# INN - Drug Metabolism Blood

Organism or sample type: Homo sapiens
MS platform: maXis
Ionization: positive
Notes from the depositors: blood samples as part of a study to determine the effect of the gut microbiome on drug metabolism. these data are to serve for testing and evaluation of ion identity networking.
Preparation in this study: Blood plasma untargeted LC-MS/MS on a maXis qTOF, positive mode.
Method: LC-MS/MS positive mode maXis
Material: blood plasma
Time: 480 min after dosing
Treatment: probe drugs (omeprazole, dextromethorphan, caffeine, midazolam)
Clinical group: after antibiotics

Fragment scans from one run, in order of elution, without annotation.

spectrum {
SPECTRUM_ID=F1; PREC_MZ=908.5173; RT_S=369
# mass  INTENSITY
908.513  100
305.982  22
283.010  13
906.529  13
137.134  11
247.169  11
724.505  10
558.721  9
905.523  9
628.549  9
782.593  9
323.118  9
538.624  9
808.573  9
}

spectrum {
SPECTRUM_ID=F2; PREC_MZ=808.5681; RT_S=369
# mass  INTENSITY
184.072  100
625.514  51
146.982  41
749.505  33
626.521  25
750.514  25
603.528  12
604.534  12
751.507  6
86.098  5
626.436  5
148.985  4
583.254  4
179.190  3
}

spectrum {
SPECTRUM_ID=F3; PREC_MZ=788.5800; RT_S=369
# mass  INTENSITY
184.073  100
786.603  41
185.076  7
}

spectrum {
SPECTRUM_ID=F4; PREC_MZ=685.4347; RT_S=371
# mass  INTENSITY
685.435  100
559.516  11
683.428  11
677.398  9
628.811  9
320.853  8
535.031  7
645.182  7
107.965  7
616.590  7
544.724  7
453.730  6
550.471  6
641.422  6
}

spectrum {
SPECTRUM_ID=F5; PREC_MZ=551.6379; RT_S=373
# mass  INTENSITY
551.635  100
282.279  12
295.215  9
146.940  8
297.137  7
185.991  6
321.291  6
411.950  6
208.912  6
227.969  6
158.970  5
397.900  5
269.000  5
480.667  5
}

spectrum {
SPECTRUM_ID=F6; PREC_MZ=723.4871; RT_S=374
# mass  INTENSITY
685.439  100
686.440  47
495.277  13
300.796  9
663.460  8
609.406  8
664.463  7
607.387  7
551.318  6
327.080  4
250.122  4
683.967  4
407.296  4
689.824  4
}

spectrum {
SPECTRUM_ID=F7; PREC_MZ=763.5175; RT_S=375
# mass  INTENSITY
184.073  100
760.589  31
761.594  21
185.078  6
101.070  4
186.080  2
}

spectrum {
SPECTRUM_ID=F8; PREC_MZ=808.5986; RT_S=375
# mass  INTENSITY
184.073  100
749.508  70
625.512  42
146.983  33
626.516  25
603.534  24
750.509  21
86.097  9
185.078  9
411.058  5
444.261  4
465.243  4
751.520  4
806.512  4
}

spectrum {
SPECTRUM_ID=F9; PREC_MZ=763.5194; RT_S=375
# mass  INTENSITY
184.073  100
760.586  32
761.592  19
185.077  10
101.071  4
186.078  2
761.484  2
}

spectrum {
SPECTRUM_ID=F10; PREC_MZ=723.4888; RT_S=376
# mass  INTENSITY
685.438  100
686.441  53
687.438  12
663.449  10
664.455  9
607.386  6
721.607  4
496.254  4
129.096  3
551.326  3
608.388  3
510.963  2
703.478  2
685.070  2
}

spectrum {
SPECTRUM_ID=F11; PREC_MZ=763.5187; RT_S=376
# mass  INTENSITY
184.073  100
760.586  35
761.588  19
101.070  7
185.075  6
186.078  2
125.001  1
}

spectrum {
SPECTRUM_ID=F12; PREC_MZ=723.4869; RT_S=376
# mass  INTENSITY
685.435  100
686.440  38
663.453  11
687.448  8
607.387  5
551.332  5
495.262  4
664.466  4
439.193  2
685.331  2
294.942  2
703.436  2
608.404  2
687.398  2
}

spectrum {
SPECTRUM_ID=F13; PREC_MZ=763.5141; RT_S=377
# mass  INTENSITY
184.073  100
760.588  33
761.587  20
101.070  9
185.076  8
186.078  1
}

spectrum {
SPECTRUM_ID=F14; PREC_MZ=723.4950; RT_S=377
# mass  INTENSITY
685.436  100
686.440  31
663.456  13
664.456  10
607.394  8
687.435  6
551.326  5
665.458  3
608.401  2
439.199  2
496.274  2
495.264  2
686.330  2
721.594  2
}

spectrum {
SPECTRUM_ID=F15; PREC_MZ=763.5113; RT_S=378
# mass  INTENSITY
184.073  100
760.589  26
761.594  17
101.071  8
185.077  4
186.077  1
}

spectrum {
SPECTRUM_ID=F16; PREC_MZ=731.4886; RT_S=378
# mass  INTENSITY
687.441  100
184.077  69
686.447  33
728.449  13
693.141  12
685.425  12
185.085  9
207.943  8
729.569  8
344.918  8
688.459  8
339.291  8
491.693  8
725.412  8
}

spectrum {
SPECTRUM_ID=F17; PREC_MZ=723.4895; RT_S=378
# mass  INTENSITY
685.434  100
686.439  23
663.452  10
607.384  7
664.455  6
551.325  6
687.442  4
665.453  3
608.393  3
383.138  2
704.444  2
552.329  2
439.206  2
495.269  2
}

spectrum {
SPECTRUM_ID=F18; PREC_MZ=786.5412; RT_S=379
# mass  INTENSITY
184.073  100
185.077  6
783.577  3
782.571  3
124.086  1
146.980  1
723.498  1
784.580  1
}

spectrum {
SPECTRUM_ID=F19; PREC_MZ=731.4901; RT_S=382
# mass  INTENSITY
687.446  100
686.434  55
184.076  23
544.347  13
392.287  12
688.425  9
729.572  9
245.193  9
619.976  9
711.220  8
560.846  8
239.031  7
685.653  7
696.911  7
}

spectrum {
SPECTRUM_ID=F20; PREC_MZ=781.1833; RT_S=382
# mass  INTENSITY
184.072  100
781.188  18
373.106  5
124.087  5
146.984  4
599.505  4
723.498  3
355.079  3
371.101  3
125.000  2
185.070  2
447.107  2
454.234  2
725.509  2
}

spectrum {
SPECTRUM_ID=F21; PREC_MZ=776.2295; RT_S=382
# mass  INTENSITY
355.067  100
371.099  51
281.050  43
266.997  34
357.073  24
223.065  23
359.029  21
372.097  20
429.084  19
116.106  19
114.066  18
445.121  18
299.058  16
376.121  16
}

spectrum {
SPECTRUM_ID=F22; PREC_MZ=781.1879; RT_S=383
# mass  INTENSITY
184.073  100
781.189  54
356.070  5
372.103  5
371.095  4
445.118  4
431.084  3
599.511  3
723.482  3
185.078  3
429.091  3
299.061  3
447.122  2
430.089  2
}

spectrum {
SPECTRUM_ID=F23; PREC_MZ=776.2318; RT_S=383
# mass  INTENSITY
371.103  100
355.067  99
356.070  74
359.030  46
297.080  43
372.105  39
445.121  38
503.115  37
357.069  37
299.066  33
429.089  31
373.094  27
223.066  26
446.123  22
}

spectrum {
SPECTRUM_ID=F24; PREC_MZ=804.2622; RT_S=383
# mass  INTENSITY
146.983  100
625.512  86
749.516  81
184.074  58
750.517  43
603.545  43
626.521  40
801.564  30
604.554  29
196.106  24
406.821  24
685.438  24
579.747  24
144.116  23
}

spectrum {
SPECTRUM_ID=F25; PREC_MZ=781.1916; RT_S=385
# mass  INTENSITY
184.073  100
781.186  38
599.506  7
723.495  6
373.098  5
371.100  4
146.983  3
185.074  3
281.050  3
447.121  2
431.086  2
600.492  2
225.057  2
372.102  2
}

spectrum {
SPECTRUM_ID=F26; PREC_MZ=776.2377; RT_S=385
# mass  INTENSITY
355.070  100
371.099  79
223.061  56
445.114  55
374.101  37
503.105  35
430.084  31
372.115  30
149.043  27
184.073  27
359.036  26
357.068  26
346.960  25
298.078  22
}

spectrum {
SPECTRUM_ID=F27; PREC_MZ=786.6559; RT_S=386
# mass  INTENSITY
184.072  100
185.076  5
124.999  2
783.571  2
783.174  1
782.579  1
784.555  1
}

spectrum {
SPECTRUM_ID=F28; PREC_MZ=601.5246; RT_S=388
# mass  INTENSITY
601.532  100
243.989  15
80.944  14
132.998  14
196.873  13
198.216  12
425.025  12
450.944  11
164.904  11
533.408  11
251.014  10
258.818  10
317.207  10
473.889  10
}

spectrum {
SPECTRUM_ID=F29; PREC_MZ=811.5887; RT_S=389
# mass  INTENSITY
808.585  100
809.587  87
184.072  50
749.509  41
625.519  30
146.981  19
626.521  16
603.531  15
811.589  14
750.510  12
605.532  5
604.536  5
751.508  5
400.099  3
}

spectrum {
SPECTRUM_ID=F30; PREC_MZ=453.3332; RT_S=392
# mass  INTENSITY
453.336  100
187.037  69
205.050  10
188.039  9
336.806  5
179.090  4
352.782  4
314.043  4
369.152  3
140.070  3
449.870  3
378.156  3
99.079  3
325.242  3
}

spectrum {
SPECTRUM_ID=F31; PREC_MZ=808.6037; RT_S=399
# mass  INTENSITY
184.073  100
749.509  94
625.514  93
750.517  41
626.522  38
806.595  33
146.981  29
603.527  18
627.537  16
465.215  13
264.237  12
642.892  11
766.396  11
80.948  11
}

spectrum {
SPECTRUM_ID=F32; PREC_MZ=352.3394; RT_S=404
# mass  INTENSITY
329.326  100
352.338  87
75.027  32
189.171  21
190.164  21
324.907  15
279.112  14
350.155  13
207.997  13
143.125  12
175.154  12
329.266  12
97.094  12
224.100  12
}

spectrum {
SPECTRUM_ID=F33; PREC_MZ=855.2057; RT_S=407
# mass  INTENSITY
855.202  100
356.072  34
371.095  21
372.103  17
447.117  16
783.581  14
852.242  13
285.006  12
343.011  10
355.071  10
300.073  10
373.099  9
445.119  9
357.065  9
}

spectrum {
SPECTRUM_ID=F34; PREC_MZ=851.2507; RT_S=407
# mass  INTENSITY
355.069  100
445.121  48
371.100  47
356.072  39
429.091  29
372.102  25
299.061  22
504.104  15
373.087  15
341.022  14
359.032  14
452.775  14
431.088  13
285.011  13
}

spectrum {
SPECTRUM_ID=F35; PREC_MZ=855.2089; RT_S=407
# mass  INTENSITY
855.202  100
355.070  27
373.098  22
445.117  16
357.067  16
356.065  13
446.127  12
371.095  11
299.065  10
372.100  8
431.093  8
359.026  8
167.057  8
519.154  7
}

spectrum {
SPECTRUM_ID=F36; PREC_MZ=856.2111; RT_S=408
# mass  INTENSITY
856.209  100
373.105  21
355.066  20
579.135  13
356.073  11
358.074  9
854.561  9
372.099  9
301.064  9
853.070  9
431.090  8
569.701  8
692.775  8
357.069  8
}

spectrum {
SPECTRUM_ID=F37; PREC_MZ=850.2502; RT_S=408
# mass  INTENSITY
355.070  100
371.099  94
281.050  70
429.084  61
356.071  45
372.098  38
445.118  33
431.081  29
266.952  26
269.806  24
446.124  23
374.079  22
783.557  22
415.051  20
}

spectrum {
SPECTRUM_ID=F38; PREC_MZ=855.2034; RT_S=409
# mass  INTENSITY
855.210  100
371.104  22
355.068  18
447.113  16
373.102  12
521.148  11
372.093  10
301.063  10
430.076  10
356.063  9
375.111  9
852.540  9
112.018  9
270.773  9
}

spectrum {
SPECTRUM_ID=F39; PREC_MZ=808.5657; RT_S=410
# mass  INTENSITY
749.509  100
184.075  69
625.514  53
750.501  36
146.980  28
626.518  19
603.535  16
524.298  14
610.801  13
751.426  12
492.381  11
357.074  11
507.355  11
298.059  11
}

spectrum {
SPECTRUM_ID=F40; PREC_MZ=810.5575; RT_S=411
# mass  INTENSITY
808.580  100
749.515  23
625.513  21
146.980  18
184.074  17
750.505  9
603.529  8
191.116  6
751.526  6
626.531  5
185.080  4
800.066  4
323.967  3
257.885  3
}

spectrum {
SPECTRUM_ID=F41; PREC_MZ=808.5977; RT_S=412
# mass  INTENSITY
625.515  100
184.074  83
749.512  56
750.513  55
146.981  44
626.515  39
749.552  37
604.527  27
603.536  22
806.706  20
206.892  19
443.191  19
286.862  18
627.519  18
}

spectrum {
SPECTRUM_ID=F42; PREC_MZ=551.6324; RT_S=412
# mass  INTENSITY
551.633  100
298.346  32
411.690  12
296.327  10
158.960  10
191.903  10
204.869  10
510.364  9
216.002  9
232.016  9
80.947  8
306.878  8
98.914  8
165.059  8
}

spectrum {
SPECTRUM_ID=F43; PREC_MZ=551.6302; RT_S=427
# mass  INTENSITY
551.632  100
216.921  21
80.946  20
206.890  15
211.095  12
209.077  12
383.121  11
176.179  10
206.939  10
274.870  10
201.040  10
441.299  9
208.888  8
279.945  8
}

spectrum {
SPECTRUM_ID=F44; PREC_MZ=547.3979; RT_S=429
# mass  INTENSITY
305.137  100
323.154  69
298.352  65
486.182  51
545.417  50
344.022  44
437.009  44
269.012  41
418.185  39
460.706  39
299.345  38
254.820  36
309.161  36
323.126  36
}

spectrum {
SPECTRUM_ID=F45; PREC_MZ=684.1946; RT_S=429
# mass  INTENSITY
429.084  100
341.021  69
569.390  60
355.066  55
207.031  53
684.194  50
158.966  38
664.470  35
359.029  33
221.081  32
679.736  32
316.199  30
132.983  30
315.180  28
}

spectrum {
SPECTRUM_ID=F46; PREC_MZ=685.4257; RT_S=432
# mass  INTENSITY
685.436  100
315.198  11
274.928  7
208.886  6
683.527  6
562.516  6
80.950  6
187.955  5
520.930  5
322.969  5
342.113  5
360.018  5
341.022  4
400.189  4
}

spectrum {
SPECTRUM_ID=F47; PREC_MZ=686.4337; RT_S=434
# mass  INTENSITY
429.085  100
683.521  99
280.849  69
684.525  66
430.110  61
524.766  59
553.404  58
385.999  55
411.203  53
684.567  51
158.965  49
533.172  49
283.099  47
424.835  47
}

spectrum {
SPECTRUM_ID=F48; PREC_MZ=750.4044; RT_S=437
# mass  INTENSITY
709.385  100
710.391  43
711.380  16
713.381  11
712.388  10
693.339  9
379.080  8
123.043  7
140.068  7
692.450  6
706.807  6
175.954  6
423.981  6
594.088  6
}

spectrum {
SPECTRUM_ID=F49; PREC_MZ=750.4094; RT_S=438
# mass  INTENSITY
709.384  100
711.384  94
710.380  46
712.387  46
216.924  24
693.346  16
162.051  12
198.864  12
395.832  12
340.789  10
713.361  10
323.142  10
694.359  10
429.830  9
}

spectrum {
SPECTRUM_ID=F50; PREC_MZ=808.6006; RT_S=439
# mass  INTENSITY
625.515  100
184.073  78
749.506  66
749.543  66
603.532  59
750.511  41
626.526  39
381.216  24
627.540  24
421.103  22
751.505  22
757.600  22
245.912  22
604.540  21
}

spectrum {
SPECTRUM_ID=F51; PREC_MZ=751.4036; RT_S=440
# mass  INTENSITY
709.378  100
711.387  41
710.383  27
712.379  20
693.349  15
713.387  9
219.091  8
653.318  8
695.350  7
264.939  6
694.338  6
616.011  6
331.147  5
482.065  5
}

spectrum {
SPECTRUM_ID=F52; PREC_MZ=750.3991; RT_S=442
# mass  INTENSITY
709.380  100
710.378  43
711.379  42
712.379  27
693.356  15
653.324  9
333.059  8
471.145  7
464.233  6
316.839  6
360.118  6
216.917  6
713.387  5
683.981  5
}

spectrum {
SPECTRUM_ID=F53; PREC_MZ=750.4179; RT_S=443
# mass  INTENSITY
709.379  100
711.378  55
710.389  49
712.389  24
693.353  23
695.349  10
713.403  8
387.209  8
216.920  7
344.305  6
709.288  5
586.287  5
694.328  5
451.124  5
}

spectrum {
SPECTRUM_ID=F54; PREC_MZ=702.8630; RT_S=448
# mass  INTENSITY
226.952  100
430.910  40
362.927  26
158.962  24
630.736  12
352.900  10
428.884  10
363.112  9
420.973  9
279.209  8
439.350  8
684.350  7
634.771  7
80.946  7
}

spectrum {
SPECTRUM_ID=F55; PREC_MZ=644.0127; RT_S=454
# mass  INTENSITY
644.011  100
357.108  13
558.183  10
259.236  9
530.956  9
91.039  9
568.176  8
316.899  8
483.704  8
558.781  8
123.124  7
282.883  7
220.005  7
266.903  7
}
